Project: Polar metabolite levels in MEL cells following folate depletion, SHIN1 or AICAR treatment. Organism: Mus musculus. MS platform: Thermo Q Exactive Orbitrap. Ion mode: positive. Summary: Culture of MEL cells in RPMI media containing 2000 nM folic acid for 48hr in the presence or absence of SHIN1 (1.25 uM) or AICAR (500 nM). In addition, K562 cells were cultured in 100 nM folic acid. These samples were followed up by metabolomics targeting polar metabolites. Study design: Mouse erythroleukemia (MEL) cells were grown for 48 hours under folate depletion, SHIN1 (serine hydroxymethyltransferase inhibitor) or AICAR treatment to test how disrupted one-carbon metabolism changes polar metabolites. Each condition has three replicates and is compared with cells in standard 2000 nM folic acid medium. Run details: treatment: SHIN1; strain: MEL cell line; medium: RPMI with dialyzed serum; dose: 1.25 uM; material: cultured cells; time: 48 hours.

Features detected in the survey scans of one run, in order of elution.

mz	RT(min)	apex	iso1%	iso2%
498.127	4.77	3.5e5	-	-
406.098	4.77	3.5e5	-	-
222.122	4.77	3.0e5	-	-
453.093	4.77	2.8e5	-	-
194.118	4.77	2.5e5	-	-
703.575	4.77	2.5e5	-	-
477.056	4.77	2.4e5	-	-
498.037	4.77	2.4e5	-	-
469.130	4.77	2.3e5	-	-
215.139	4.80	1.6e6	-	-
337.077	4.80	1.2e6	16	-
379.087	4.80	1.0e6	14	-
343.049	4.80	5.9e5	-	-
629.179	4.80	5.5e5	-	-
556.132	4.80	4.9e5	-	-
209.053	4.80	4.1e5	-	-
615.221	4.80	4.1e5	-	-
530.132	4.80	3.9e5	-	-
145.061	4.80	3.8e5	-	-
280.084	4.80	3.4e5	-	-
166.094	4.80	3.3e5	-	-
496.037	4.80	3.1e5	-	-
513.007	4.80	2.7e5	-	-
285.072	4.80	2.6e5	-	-
176.103	4.80	2.6e5	-	-
315.082	4.80	2.4e5	-	-
497.033	4.82	9.8e5	-	-
454.135	4.82	8.0e5	22	-
365.119	4.82	7.2e5	-	-
299.087	4.82	6.0e5	-	-
617.151	4.82	5.7e5	-	-
625.248	4.82	5.0e5	-	-
377.088	4.82	4.1e5	-	-
154.098	4.82	3.7e5	-	-
438.125	4.82	3.1e5	-	-
574.069	4.82	2.8e5	-	-
618.148	4.85	2.0e6	28	-
398.151	4.85	1.8e6	-	-
220.045	4.85	1.4e6	-	-
431.110	4.85	1.1e6	-	-
464.162	4.85	1.0e6	-	-
388.124	4.85	9.7e5	19	-
627.178	4.85	8.4e5	-	-
352.151	4.85	7.6e5	14	-
420.202	4.85	5.2e5	-	-
227.085	4.85	3.9e5	-	-
261.072	4.85	3.8e5	-	-
320.098	4.85	3.7e5	-	-
168.091	4.85	2.5e5	-	-
184.097	4.85	2.4e5	-	-
362.178	4.85	1.0e6	5	-
540.159	4.85	6.2e5	9	-
103.054	4.87	1.1e6	-	-
176.106	4.87	1.1e6	-	-
149.060	4.87	6.4e5	-	-
512.184	4.87	4.7e5	-	-
282.983	4.87	3.7e5	-	-
430.114	4.87	3.3e5	-	-
412.109	4.87	2.9e5	-	-
107.049	4.87	2.5e5	-	-
188.019	4.87	2.4e5	-	-
201.078	4.87	2.3e5	-	-
140.080	4.89	1.0e6	-	-
199.117	4.89	3.3e5	-	-
524.184	4.89	2.4e5	-	-
245.113	4.92	1.1e6	-	-
287.124	4.92	6.0e5	-	-
229.155	4.92	5.8e5	-	-
400.066	4.92	5.2e5	-	-
174.107	4.92	4.2e5	-	-
414.246	4.92	3.2e5	-	-
502.156	4.92	2.9e5	15	-
410.175	4.92	2.9e5	-	-
799.670	4.92	2.2e5	-	-
486.161	4.92	3.5e5	-	-
396.114	4.94	1.5e6	-	-
223.069	4.94	1.3e6	-	-
158.090	4.94	9.3e5	-	-
496.189	4.94	7.2e5	-	-
124.085	4.94	6.2e5	-	-
347.109	4.94	5.8e5	17	-
114.073	4.94	5.4e5	-	-
131.049	4.94	5.0e5	-	-
489.048	4.94	3.7e5	7	-
242.027	4.94	2.9e5	-	-
721.593	4.94	2.6e5	-	-
544.167	4.94	2.5e5	17	-
126.019	4.94	2.2e5	-	-
176.120	4.96	6.6e5	-	-
290.087	4.96	6.4e5	-	-
227.139	4.96	5.2e5	-	-
554.194	4.96	3.9e5	-	-
176.051	4.96	2.7e5	-	-
345.129	4.96	2.7e5	-	-
808.585	4.96	2.3e5	-	-
267.009	4.99	1.5e6	-	-
165.066	4.99	9.9e5	-	-
120.102	4.99	3.6e5	-	-
186.088	4.99	3.1e5	-	-
177.087	4.99	2.9e5	-	-
397.118	4.99	2.8e5	-	-
120.084	5.01	2.6e5	-	-
343.114	5.04	1.6e6	-	-
192.051	5.04	1.3e6	-	-
146.045	5.04	4.7e5	-	-
262.056	5.04	3.0e5	-	-
493.189	5.04	2.7e5	-	-
273.108	5.04	5.3e5	6	-
216.087	5.06	4.1e5	-	-
158.045	5.06	3.2e5	-	-
210.124	5.06	2.9e5	-	-
156.029	5.06	2.7e5	-	-
318.082	5.08	1.7e6	-	-
275.088	5.08	1.5e6	-	-
254.125	5.08	1.4e6	11	-
204.087	5.08	1.3e6	-	-
187.108	5.08	1.2e6	-	-
265.103	5.08	1.1e6	-	-
197.092	5.08	1.1e6	-	-
206.066	5.08	1.1e6	-	-
253.117	5.08	9.2e5	-	-
174.040	5.08	7.2e5	-	-
204.051	5.08	7.1e5	-	-
401.069	5.08	6.6e5	-	-
291.119	5.08	4.7e5	-	-
143.045	5.08	4.6e5	-	-
245.077	5.08	4.1e5	-	-
222.061	5.08	4.0e5	-	-
274.054	5.08	3.8e5	-	-
178.071	5.08	3.1e5	-	-
269.136	5.08	2.9e5	-	-
184.061	5.08	2.7e5	-	-
259.056	5.08	2.6e5	-	-
344.118	5.08	2.5e5	-	-
202.024	5.08	2.5e5	-	-
170.045	5.08	2.5e5	-	-
214.083	5.08	2.4e5	-	-
202.035	5.08	2.2e5	-	-
159.113	5.08	2.2e5	-	-
324.093	5.09	6.9e5	16	-
238.092	5.11	1.4e6	-	-
241.082	5.11	1.2e6	-	-
234.061	5.11	1.1e6	-	-
231.061	5.11	1.1e6	-	-
214.072	5.11	4.2e5	-	-
348.093	5.11	4.2e5	-	-
394.098	5.11	4.0e5	-	-
233.077	5.11	3.9e5	-	-
216.050	5.11	3.7e5	-	-
172.108	5.11	3.7e5	-	-
367.104	5.11	3.0e5	-	-
468.135	5.11	3.0e5	-	-
240.142	5.11	3.0e5	-	-
214.032	5.11	2.9e5	-	-
246.061	5.13	4.9e5	-	-
270.120	5.13	4.8e5	-	-
305.098	5.13	3.2e5	-	-
136.062	5.13	2.4e5	-	-
290.135	5.13	2.3e5	-	-
266.104	5.14	2.4e5	-	-
118.050	5.16	7.9e5	-	-
252.034	5.16	7.3e5	-	-
266.087	5.16	4.7e5	-	-
240.098	5.16	3.7e5	-	-
189.074	5.16	3.4e5	-	-
811.669	5.16	2.6e5	-	-
340.064	5.16	3.3e5	-	-
346.075	5.18	5.7e5	-	-
142.061	5.18	5.7e5	-	-
139.098	5.18	4.1e5	-	-
286.140	5.18	2.7e5	-	-
278.123	5.18	2.5e5	-	-
251.088	5.18	2.4e5	-	-
368.100	5.18	1.1e6	-	-
103.039	5.20	1.1e6	-	-
136.077	5.20	3.6e5	-	-
84.045	5.20	2.4e5	-	-
85.029	5.23	4.0e5	-	-
150.065	5.23	2.9e5	-	-
130.159	5.25	1.9e6	8	-
112.051	5.25	1.4e6	-	-
273.119	5.25	6.2e5	-	-
304.114	5.25	6.0e5	-	-
137.046	5.25	3.3e5	-	-
200.056	5.25	3.3e5	-	-
244.129	5.25	2.5e5	-	-
261.121	5.25	2.3e5	-	-
279.059	5.28	3.5e5	-	-
202.071	5.30	2.0e6	-	-
190.071	5.30	1.4e6	-	-
368.100	5.30	1.3e6	-	-
288.083	5.30	1.2e6	14	-
232.082	5.30	1.1e6	-	-
268.103	5.30	8.7e5	-	-
272.075	5.30	8.4e5	-	-
264.108	5.30	7.7e5	-	-
470.095	5.30	7.1e5	-	-
116.034	5.30	5.8e5	-	-
104.107	5.30	4.6e5	-	-
323.145	5.30	4.5e5	-	-
244.080	5.30	4.4e5	-	-
236.077	5.30	4.2e5	-	-
203.067	5.30	4.1e5	-	-
173.082	5.30	4.1e5	-	-
382.079	5.30	3.9e5	-	-
243.098	5.30	3.9e5	-	-
112.039	5.30	3.8e5	-	-
276.089	5.30	3.6e5	-	-
166.071	5.30	3.6e5	-	-
310.113	5.30	3.5e5	-	-
142.050	5.30	3.4e5	-	-
263.088	5.30	3.4e5	-	-
351.140	5.30	3.1e5	-	-
228.098	5.30	3.0e5	-	-
137.035	5.30	2.7e5	-	-
367.104	5.30	2.7e5	-	-
202.181	5.30	2.7e5	-	-
95.060	5.30	2.7e5	-	-
319.086	5.30	2.3e5	-	-
335.108	5.30	2.3e5	-	-
147.077	5.30	2.3e5	-	-
373.055	5.30	2.3e5	-	-
319.114	5.30	5.6e5	-	-
137.071	5.32	1.2e6	-	-
150.040	5.32	5.4e5	-	-
242.066	5.32	4.5e5	-	-
111.051	5.32	3.5e5	-	-
153.066	5.32	2.6e5	-	-
301.120	5.35	6.7e5	12	-
111.051	5.35	5.7e5	-	-
129.060	5.37	6.3e5	-	-
251.070	5.37	3.5e5	-	-
86.060	5.37	2.8e5	-	-
252.144	5.37	2.8e5	-	-
152.082	5.40	5.7e5	-	-
329.115	5.40	4.4e5	22	-
91.717	5.40	2.8e5	-	-
174.090	5.42	1.8e6	7	-
129.061	5.42	8.6e5	-	-
108.068	5.42	4.7e5	-	-
217.098	5.42	3.7e5	-	-
137.071	5.44	1.7e6	-	-
285.089	5.44	7.2e5	16	-
156.085	5.44	5.7e5	-	-
173.152	5.44	4.4e5	-	-
199.089	5.44	4.3e5	-	-
304.084	5.44	3.1e5	-	-
232.014	5.44	3.0e5	-	-
270.045	5.44	2.8e5	-	-
333.141	5.44	2.5e5	6	-
112.052	5.47	1.6e6	-	-
82.053	5.47	8.7e5	-	-
257.094	5.47	7.8e5	13	-
284.105	5.47	3.9e5	-	-
132.096	5.47	3.7e5	-	-
175.072	5.47	3.2e5	-	-
173.107	5.47	2.4e5	-	-
151.048	5.47	2.3e5	-	-
321.082	5.49	1.3e6	17	-
130.063	5.49	9.1e5	-	-
155.063	5.49	7.6e5	-	-
233.040	5.49	7.1e5	-	-
101.035	5.49	6.9e5	-	-
113.060	5.49	5.1e5	-	-
113.062	5.49	3.3e5	-	-
133.099	5.49	2.5e5	-	-
154.066	5.49	2.5e5	-	-
232.043	5.49	2.3e5	-	-
111.059	5.52	9.4e5	-	-
129.070	5.52	7.7e5	-	-
207.043	5.52	3.4e5	-	-
134.106	5.52	2.9e5	-	-
209.092	5.52	2.6e5	-	-
91.107	5.52	2.2e5	-	-
330.080	5.54	1.7e6	14	-
309.101	5.54	8.1e5	-	-
132.107	5.54	4.6e5	-	-
232.129	5.54	4.5e5	-	-
132.106	5.54	3.9e5	-	-
243.170	5.54	3.3e5	-	-
81.045	5.54	3.1e5	-	-
319.046	5.54	2.6e5	-	-
91.717	5.54	2.4e5	-	-
449.177	5.54	2.4e5	-	-
115.123	5.54	2.4e5	-	-
223.083	5.56	8.3e5	-	-
132.097	5.56	3.9e5	-	-
138.116	5.59	1.6e6	-	-
452.177	5.59	4.7e5	-	-
132.098	5.59	2.8e5	-	-
166.061	5.61	1.5e6	-	-
155.045	5.61	1.0e6	-	-
137.035	5.61	5.4e5	-	-
346.054	5.64	2.5e5	-	-
775.639	5.64	2.4e5	-	-
154.061	5.64	2.2e5	-	-
259.104	5.66	1.5e6	12	-
281.134	5.66	7.1e5	-	-
291.119	5.68	4.0e5	4	-
288.119	5.68	2.3e5	-	-
230.114	5.71	2.1e6	-	-
171.124	5.71	8.2e5	-	-
214.069	5.71	5.5e5	-	-
146.045	5.71	5.2e5	-	-
76.076	5.71	2.7e5	-	-
245.077	5.71	2.4e5	-	-
338.342	5.71	1.8e6	-	-
128.107	5.73	6.2e5	-	-
211.072	5.73	3.5e5	-	-
408.114	5.74	5.4e5	23	-
260.124	5.76	3.2e5	-	-
244.191	5.76	2.7e5	-	-
189.051	5.76	2.5e5	-	-
236.077	5.76	2.4e5	-	-
174.076	5.76	2.4e5	-	-
339.345	5.76	4.1e5	-	-
190.071	5.78	6.3e5	-	-
162.069	5.78	3.0e5	-	-
204.123	5.81	1.7e6	11	-
103.050	5.81	8.6e5	-	-
275.124	5.81	8.1e5	-	-
199.181	5.81	7.5e5	-	-
276.196	5.81	6.5e5	-	-
186.040	5.81	5.9e5	-	-
132.066	5.81	2.9e5	-	-
233.113	5.83	1.7e6	-	-
114.055	5.83	4.9e5	-	-
131.053	5.83	2.9e5	-	-
234.097	5.85	1.2e6	-	-
185.165	5.85	7.4e5	-	-
112.051	5.85	5.9e5	-	-
182.191	5.85	5.4e5	-	-
172.072	5.85	3.8e5	-	-
235.093	5.85	2.3e5	-	-
186.076	5.88	2.1e6	-	-
228.196	5.88	1.1e6	-	-
205.082	5.88	7.6e5	-	-
217.118	5.88	7.0e5	-	-
203.067	5.88	6.3e5	-	-
158.045	5.88	6.1e5	-	-
162.069	5.88	4.0e5	-	-
168.090	5.88	3.9e5	-	-
216.087	5.88	2.7e5	-	-
274.090	5.88	2.5e5	-	-
102.055	5.93	1.9e6	-	-
190.082	5.93	9.7e5	-	-
367.086	5.93	5.5e5	17	-
216.114	5.93	5.3e5	-	-
334.161	5.93	4.4e5	-	-
214.071	5.93	4.2e5	-	-
132.096	5.93	3.9e5	-	-
211.012	5.93	3.9e5	-	-
127.062	5.93	3.3e5	-	-
252.108	5.93	3.2e5	-	-
168.066	5.93	3.0e5	-	-
260.096	5.93	2.8e5	-	-
106.086	5.93	2.6e5	-	-
160.061	5.93	2.4e5	-	-
311.168	5.95	1.4e6	9	-
334.125	5.95	1.3e6	-	-
145.050	5.97	2.0e6	-	-
132.097	5.97	4.5e5	-	-
252.072	5.97	2.7e5	-	-
172.108	6.00	8.3e5	-	-
245.066	6.00	5.3e5	-	-
201.095	6.00	4.6e5	-	-
188.056	6.00	3.1e5	-	-
127.073	6.00	2.6e5	-	-
217.082	6.02	2.1e6	10	-
162.071	6.02	3.5e5	-	-
377.251	6.02	3.3e5	-	-
162.083	6.02	3.0e5	-	-
133.099	6.02	2.4e5	-	-
147.077	6.02	2.3e5	-	-
370.234	6.05	7.3e5	24	-
263.076	6.07	1.5e6	13	-
132.108	6.07	3.2e5	-	-
469.437	6.07	2.6e5	-	-
176.092	6.12	8.2e5	-	-
137.046	6.12	5.8e5	-	-
210.061	6.14	3.5e5	-	-
145.061	6.14	2.6e5	-	-
280.103	6.17	9.9e5	14	-
227.103	6.17	5.9e5	-	-
331.114	6.19	3.5e5	5	-
216.098	6.19	2.4e5	-	-
157.061	6.21	9.7e5	-	-
207.061	6.21	6.6e5	-	-
279.159	6.21	5.6e5	-	-
308.117	6.21	5.5e5	18	-
184.024	6.21	4.5e5	-	-
276.119	6.21	3.3e5	20	-
227.067	6.21	3.1e5	-	-
335.107	6.21	2.9e5	-	-
282.120	6.22	8.2e5	-	-
174.059	6.24	5.3e5	-	-
144.982	6.26	1.6e6	-	-
118.123	6.26	8.6e5	-	-
146.981	6.26	5.8e5	-	-
123.041	6.26	3.9e5	-	-
